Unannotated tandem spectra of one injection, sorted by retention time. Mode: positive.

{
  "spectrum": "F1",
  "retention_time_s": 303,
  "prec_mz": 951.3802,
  "mz_array": [885.382, 841.368, 649.159, 547.270, 498.175, 476.192, 458.180, 444.165, 428.207, 427.161, 426.235, 426.155, 409.140, 381.128, 285.161, 278.046, 240.046, 228.075, 225.046, 215.135, 200.091, 199.085, 196.879, 187.085, 185.168, 171.089, 83.896, 62.031],
  "intensity_array": [106, 126, 130, 112, 132, 147, 199, 110, 141, 206, 112, 1000, 112, 171, 147, 126, 117, 333, 126, 104, 115, 537, 117, 125, 130, 208, 145, 115]
}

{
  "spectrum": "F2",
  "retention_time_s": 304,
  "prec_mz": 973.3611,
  "mz_array": [954.797, 626.250, 610.325, 587.346, 559.172, 547.261, 538.260, 515.177, 500.211, 499.179, 498.254, 498.176, 488.826, 484.126, 466.157, 451.071, 445.159, 383.139, 358.888, 339.668, 335.217, 281.164, 236.084, 226.151, 219.051, 203.117, 199.080, 147.049],
  "intensity_array": [130, 77, 116, 123, 81, 88, 75, 83, 83, 394, 78, 1000, 81, 78, 91, 95, 83, 75, 83, 91, 84, 102, 86, 94, 109, 81, 81, 86]
}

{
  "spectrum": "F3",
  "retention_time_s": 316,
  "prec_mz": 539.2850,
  "mz_array": [523.280, 407.135, 351.198, 350.151, 350.052, 335.184, 333.167, 327.130, 324.166, 303.212, 300.146, 299.137, 277.154, 263.141, 254.114, 250.157, 249.159, 249.127, 235.148, 230.129, 213.158, 204.144, 187.167, 187.137, 159.091, 137.078, 136.076, 123.057],
  "intensity_array": [130, 157, 256, 199, 145, 166, 120, 208, 147, 153, 153, 379, 157, 321, 189, 141, 306, 149, 218, 147, 279, 128, 155, 126, 126, 153, 1000, 138]
}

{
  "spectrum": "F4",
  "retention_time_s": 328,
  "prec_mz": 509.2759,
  "mz_array": [399.209, 312.151, 287.705, 284.145, 283.144, 273.200, 264.145, 263.131, 248.150, 247.143, 236.148, 235.145, 220.154, 219.148, 204.104, 199.145, 184.070, 174.128, 172.152, 171.147, 151.903, 137.078, 136.117, 136.074, 121.115, 120.080, 80.034, 47.013],
  "intensity_array": [140, 165, 143, 205, 964, 160, 140, 270, 252, 209, 160, 459, 203, 252, 140, 187, 178, 227, 134, 367, 176, 334, 138, 1000, 176, 566, 172, 151]
}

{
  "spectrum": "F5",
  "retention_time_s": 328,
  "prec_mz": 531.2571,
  "mz_array": [531.259, 510.747, 506.282, 436.087, 383.215, 346.151, 326.184, 322.154, 321.070, 286.156, 284.144, 272.151, 260.105, 258.158, 244.151, 235.117, 227.123, 191.088, 188.096, 187.089, 170.063, 157.086, 149.067, 148.081, 121.082, 121.063, 105.069, 91.053],
  "intensity_array": [1000, 129, 136, 131, 143, 131, 249, 217, 129, 387, 138, 124, 145, 182, 127, 143, 154, 129, 171, 164, 141, 150, 145, 129, 150, 134, 145, 159]
}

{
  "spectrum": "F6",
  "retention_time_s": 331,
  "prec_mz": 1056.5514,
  "mz_array": [571.278, 570.256, 551.290, 550.302, 549.286, 548.284, 531.255, 521.289, 520.294, 510.282, 509.346, 507.074, 503.266, 482.272, 477.208, 451.218, 450.220, 449.218, 413.853, 386.230, 385.224, 363.206, 362.207, 350.147, 322.150, 199.139, 195.090, 191.084],
  "intensity_array": [86, 77, 77, 86, 501, 1000, 115, 149, 342, 138, 83, 86, 95, 86, 98, 78, 163, 167, 78, 115, 160, 141, 305, 212, 95, 77, 109, 101]
}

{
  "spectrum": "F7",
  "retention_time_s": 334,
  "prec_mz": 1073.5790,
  "mz_array": [1067.104, 969.049, 571.261, 570.269, 566.291, 550.387, 550.301, 550.289, 549.286, 548.286, 547.978, 531.355, 531.258, 521.305, 520.291, 520.233, 510.280, 509.273, 481.288, 449.212, 363.205, 346.216, 328.175, 185.127, 141.063, 136.074, 104.051, 86.095],
  "intensity_array": [55, 56, 92, 450, 50, 57, 73, 98, 484, 1000, 51, 52, 173, 91, 115, 62, 87, 307, 61, 90, 122, 59, 62, 59, 59, 78, 60, 50]
}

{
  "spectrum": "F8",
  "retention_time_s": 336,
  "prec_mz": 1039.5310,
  "mz_array": [1036.047, 879.629, 548.286, 534.267, 533.396, 533.275, 532.257, 531.257, 512.329, 510.278, 509.317, 509.271, 506.957, 495.165, 492.233, 490.334, 482.285, 458.191, 450.914, 428.972, 411.205, 397.229, 370.251, 361.019, 346.213, 322.810, 186.072, 95.084],
  "intensity_array": [73, 91, 87, 110, 96, 85, 218, 1000, 89, 175, 69, 81, 96, 110, 96, 96, 73, 100, 75, 83, 77, 98, 94, 100, 116, 67, 104, 79]
}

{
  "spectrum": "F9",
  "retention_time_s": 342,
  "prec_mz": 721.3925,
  "mz_array": [410.164, 409.162, 336.222, 335.220],
  "intensity_array": [204, 1000, 46, 268]
}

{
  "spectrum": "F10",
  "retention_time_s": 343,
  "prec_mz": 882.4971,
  "mz_array": [734.044, 677.388, 584.283, 573.278, 572.271, 571.269, 570.347, 570.270, 568.295, 551.989, 549.280, 548.326, 532.263, 509.198, 497.288, 390.728, 336.270, 335.220, 331.197, 324.219, 188.071],
  "intensity_array": [42, 40, 45, 42, 83, 522, 68, 1000, 42, 42, 41, 42, 44, 40, 40, 40, 43, 227, 42, 47, 44]
}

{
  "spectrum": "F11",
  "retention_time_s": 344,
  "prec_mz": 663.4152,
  "mz_array": [628.395, 627.392, 609.382, 369.196, 355.246, 353.189, 352.185, 351.251, 351.187, 334.180, 333.668, 333.173, 315.162, 185.049],
  "intensity_array": [78, 177, 46, 83, 48, 61, 186, 65, 710, 331, 41, 1000, 186, 51]
}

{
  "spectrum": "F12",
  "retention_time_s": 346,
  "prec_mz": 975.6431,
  "mz_array": [669.430, 664.415, 663.413, 646.404, 645.403, 642.385, 631.389, 628.397, 627.391, 611.380, 609.386, 584.294, 570.244, 545.264, 542.230, 380.244, 371.210, 358.207, 357.202, 352.188, 351.183, 351.001, 349.159, 339.188, 333.174, 296.189, 229.156, 97.962],
  "intensity_array": [93, 406, 1000, 165, 638, 75, 93, 339, 671, 71, 224, 118, 75, 121, 80, 95, 83, 117, 192, 76, 205, 82, 71, 86, 114, 79, 80, 76]
}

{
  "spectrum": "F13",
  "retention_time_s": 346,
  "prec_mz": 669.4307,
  "mz_array": [650.452, 631.475, 526.240, 512.208, 499.288, 378.893, 367.183, 361.219, 360.158, 359.212, 358.204, 358.128, 357.264, 357.200, 355.181, 353.190, 340.190, 339.273, 339.191, 337.170, 337.163, 336.219, 334.275, 303.275, 292.122, 205.136, 178.125, 116.074],
  "intensity_array": [67, 82, 73, 59, 59, 67, 60, 61, 75, 163, 83, 63, 123, 1000, 88, 64, 175, 61, 703, 57, 60, 75, 61, 79, 88, 59, 69, 73]
}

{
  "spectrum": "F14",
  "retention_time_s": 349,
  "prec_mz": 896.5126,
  "mz_array": [783.281, 762.728, 760.698, 713.184, 705.966, 687.419, 656.977, 606.282, 586.284, 585.616, 585.284, 584.280, 584.035, 581.199, 571.127, 570.279, 527.215, 527.166, 526.235, 463.063, 449.168, 416.162, 359.223, 337.229, 336.215, 244.095, 159.088, 131.080],
  "intensity_array": [109, 103, 120, 109, 103, 93, 135, 114, 91, 97, 131, 1000, 116, 107, 91, 112, 101, 110, 162, 99, 124, 110, 90, 93, 99, 101, 90, 95]
}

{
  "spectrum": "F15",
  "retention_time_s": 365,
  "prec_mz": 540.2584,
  "mz_array": [540.260, 525.233, 517.756, 438.199, 374.972, 358.267, 335.186, 319.227, 312.704, 306.110, 301.157, 294.150, 288.012, 282.152, 274.139, 236.169, 233.127, 230.280, 185.076, 184.077, 175.053, 174.057, 160.121, 160.095, 155.048, 136.075, 123.114, 121.085],
  "intensity_array": [1000, 86, 104, 90, 112, 94, 96, 111, 96, 109, 104, 103, 106, 127, 104, 101, 122, 88, 88, 96, 85, 99, 90, 94, 112, 96, 94, 98]
}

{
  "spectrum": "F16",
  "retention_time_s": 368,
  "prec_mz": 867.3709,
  "mz_array": [554.275, 455.168, 454.170, 453.168],
  "intensity_array": [53, 133, 283, 1000]
}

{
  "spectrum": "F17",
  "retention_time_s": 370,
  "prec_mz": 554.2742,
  "mz_array": [554.271, 537.260, 527.296, 526.296, 504.361, 492.141, 437.190, 434.019, 426.342, 421.031, 372.217, 369.197, 350.145, 342.207, 334.272, 273.047, 269.130, 267.053, 262.148, 243.139, 200.145, 198.187, 140.085, 140.064, 136.061, 130.063, 121.064, 115.050],
  "intensity_array": [1000, 62, 63, 54, 56, 60, 92, 65, 57, 53, 53, 70, 70, 63, 56, 53, 66, 60, 54, 54, 56, 53, 57, 58, 63, 72, 60, 70]
}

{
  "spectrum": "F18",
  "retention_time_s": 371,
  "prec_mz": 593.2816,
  "mz_array": [593.285, 574.296, 507.298, 477.123, 418.229, 408.919, 408.095, 396.216, 369.698, 350.823, 339.218, 337.273, 286.163, 276.154, 273.218, 269.126, 264.968, 251.111, 235.068, 205.006, 197.128, 191.082, 178.124, 176.067, 171.148, 144.864, 136.068, 111.123],
  "intensity_array": [1000, 122, 132, 124, 134, 129, 139, 139, 142, 154, 147, 162, 149, 132, 139, 152, 162, 142, 129, 132, 139, 159, 328, 119, 132, 149, 137, 194]
}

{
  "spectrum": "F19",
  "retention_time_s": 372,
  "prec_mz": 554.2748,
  "mz_array": [554.275, 526.272, 438.262, 436.233, 435.208, 340.199, 337.197, 327.143, 314.120, 262.183, 251.004, 236.133, 234.882, 218.954, 214.139, 187.132, 162.076, 160.096, 159.089, 140.111, 140.074, 128.102, 125.103, 123.119, 121.085, 120.083, 119.083, 86.007],
  "intensity_array": [1000, 76, 54, 58, 55, 68, 74, 52, 61, 52, 56, 64, 59, 61, 64, 57, 60, 54, 64, 67, 59, 53, 55, 54, 52, 65, 59, 51]
}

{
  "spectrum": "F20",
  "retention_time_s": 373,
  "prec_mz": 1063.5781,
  "mz_array": [826.662, 725.614, 577.259, 554.269, 554.126, 538.183, 534.298, 533.293, 532.291, 505.306, 504.303, 488.317, 466.424, 433.220, 428.821, 385.219, 347.217, 346.214, 313.908, 287.163, 286.155, 272.129, 258.163, 247.139, 219.147, 199.147, 175.090, 133.098],
  "intensity_array": [85, 88, 82, 367, 92, 81, 89, 306, 1000, 166, 239, 93, 86, 181, 78, 182, 96, 79, 82, 110, 93, 97, 115, 102, 97, 90, 78, 78]
}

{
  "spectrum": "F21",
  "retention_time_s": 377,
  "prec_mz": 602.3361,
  "mz_array": [559.026, 472.216, 456.338, 447.195, 446.888, 436.033, 390.216, 371.213, 370.099, 345.142, 340.196, 317.004, 309.208, 236.130, 219.148, 218.916, 202.961, 198.153, 198.126, 198.008, 185.129, 184.108, 177.065, 136.079, 131.071, 130.063, 101.070, 86.075],
  "intensity_array": [146, 137, 108, 106, 137, 119, 108, 110, 131, 121, 139, 108, 116, 114, 125, 127, 129, 123, 1000, 106, 222, 274, 116, 121, 110, 191, 110, 112]
}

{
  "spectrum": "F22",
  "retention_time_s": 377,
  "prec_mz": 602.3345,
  "mz_array": [439.283, 419.128, 418.204, 397.093, 391.223, 355.200, 326.220, 326.187, 318.154, 296.960, 287.311, 269.159, 256.154, 238.159, 227.152, 211.133, 199.132, 198.162, 198.126, 185.111, 184.111, 182.061, 159.088, 157.137, 136.076, 133.102, 121.089, 64.941],
  "intensity_array": [133, 125, 199, 117, 148, 123, 318, 125, 117, 117, 117, 138, 156, 133, 146, 129, 261, 121, 1000, 195, 448, 125, 117, 322, 158, 117, 127, 138]
}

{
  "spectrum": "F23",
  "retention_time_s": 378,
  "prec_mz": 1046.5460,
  "mz_array": [987.236, 893.963, 877.157, 802.409, 558.143, 557.266, 556.274, 555.275, 554.273, 552.353, 541.165, 522.694, 518.345, 517.350, 516.270, 515.395, 515.340, 515.262, 515.182, 504.352, 481.047, 453.269, 435.809, 396.153, 290.145, 259.163, 219.148, 123.114],
  "intensity_array": [94, 76, 102, 86, 76, 81, 104, 414, 1000, 97, 123, 86, 88, 116, 75, 76, 84, 577, 89, 75, 84, 76, 83, 105, 84, 81, 84, 123]
}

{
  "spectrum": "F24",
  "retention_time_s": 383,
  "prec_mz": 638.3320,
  "mz_array": [638.329, 611.341, 601.302, 571.289, 515.262, 497.195, 491.052, 489.116, 480.045, 450.890, 441.196, 438.240, 437.198, 416.970, 412.173, 390.221, 363.134, 359.220, 343.132, 316.156, 313.275, 303.687, 297.189, 230.150, 216.063, 199.134, 177.102, 137.078],
  "intensity_array": [1000, 110, 130, 139, 123, 121, 110, 116, 135, 110, 130, 123, 110, 119, 107, 107, 208, 123, 110, 107, 187, 116, 119, 167, 105, 148, 121, 123]
}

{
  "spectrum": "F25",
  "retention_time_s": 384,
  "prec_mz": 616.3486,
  "mz_array": [515.264, 471.287, 453.286, 390.214, 355.220, 340.202, 332.154, 326.220, 322.150, 321.184, 286.154, 263.142, 256.166, 252.177, 227.155, 210.126, 199.134, 198.127, 196.107, 184.206, 184.111, 180.131, 171.148, 171.098, 155.074, 136.073, 130.064, 107.088],
  "intensity_array": [100, 79, 88, 155, 110, 91, 158, 236, 84, 87, 85, 90, 93, 85, 158, 172, 197, 1000, 113, 85, 357, 90, 121, 135, 140, 352, 130, 80]
}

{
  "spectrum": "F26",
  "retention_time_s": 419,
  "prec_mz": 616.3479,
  "mz_array": [453.284, 390.220, 374.971, 347.160, 341.312, 332.152, 327.207, 326.220, 321.238, 319.221, 302.161, 286.306, 256.150, 238.123, 221.869, 216.115, 210.130, 200.141, 199.143, 198.126, 185.116, 184.113, 182.057, 168.106, 136.075, 133.085, 130.066, 80.054],
  "intensity_array": [131, 187, 108, 132, 182, 124, 129, 152, 115, 105, 105, 105, 168, 139, 111, 107, 105, 123, 315, 1000, 216, 215, 107, 137, 270, 194, 215, 120]
}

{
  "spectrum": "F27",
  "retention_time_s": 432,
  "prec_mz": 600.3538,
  "mz_array": [453.988, 453.278, 374.213, 354.216, 342.300, 341.302, 340.198, 337.208, 319.167, 316.166, 303.123, 239.123, 237.151, 227.155, 219.157, 211.145, 199.144, 198.129, 184.111, 171.143, 171.099, 165.107, 155.007, 142.050, 131.903, 120.083, 104.045, 97.061],
  "intensity_array": [134, 197, 410, 279, 202, 847, 208, 151, 134, 241, 160, 132, 140, 200, 138, 136, 145, 1000, 202, 147, 129, 184, 156, 169, 164, 239, 140, 136]
}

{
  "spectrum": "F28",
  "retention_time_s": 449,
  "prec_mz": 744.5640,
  "mz_array": [710.374, 685.691, 685.488, 683.538, 606.552, 605.547, 604.535, 603.535, 601.521, 583.570, 484.253, 411.266, 361.348, 361.235, 319.255, 308.300, 211.200, 207.123, 204.087, 185.076, 184.109, 184.073, 178.109, 166.094, 164.013, 125.001, 123.124, 97.103],
  "intensity_array": [146, 128, 122, 140, 237, 434, 174, 635, 254, 128, 126, 134, 130, 128, 189, 268, 136, 126, 132, 138, 160, 1000, 134, 134, 128, 136, 140, 120]
}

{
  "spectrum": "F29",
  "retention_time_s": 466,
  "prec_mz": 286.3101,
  "mz_array": [284.292, 228.116, 227.141, 218.184, 188.071, 187.069, 186.057, 185.076, 184.073, 183.067, 165.994, 147.066, 136.936, 131.972, 124.998, 113.076, 77.948],
  "intensity_array": [77, 102, 70, 116, 71, 68, 92, 230, 1000, 87, 83, 56, 94, 75, 102, 112, 92]
}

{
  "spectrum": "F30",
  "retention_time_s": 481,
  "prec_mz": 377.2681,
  "mz_array": [377.266, 373.315, 359.201, 343.217, 337.200, 330.289, 311.830, 309.235, 305.155, 292.306, 265.266, 264.270, 243.828, 241.036, 217.204, 196.094, 195.091, 185.136, 183.087, 182.083, 178.096, 159.116, 156.994, 138.133, 131.083, 124.992, 111.081, 81.066],
  "intensity_array": [373, 482, 446, 527, 418, 500, 400, 345, 391, 473, 336, 518, 509, 400, 436, 573, 509, 336, 464, 1000, 327, 464, 527, 482, 354, 391, 364, 591]
}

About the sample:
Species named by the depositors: Homo sapiens
Acquired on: maXis
Preparation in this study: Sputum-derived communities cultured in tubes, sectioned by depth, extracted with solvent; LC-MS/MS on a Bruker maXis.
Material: sputum culture section
Treatment: tobramycin
Title: 3D WinCF Tubes
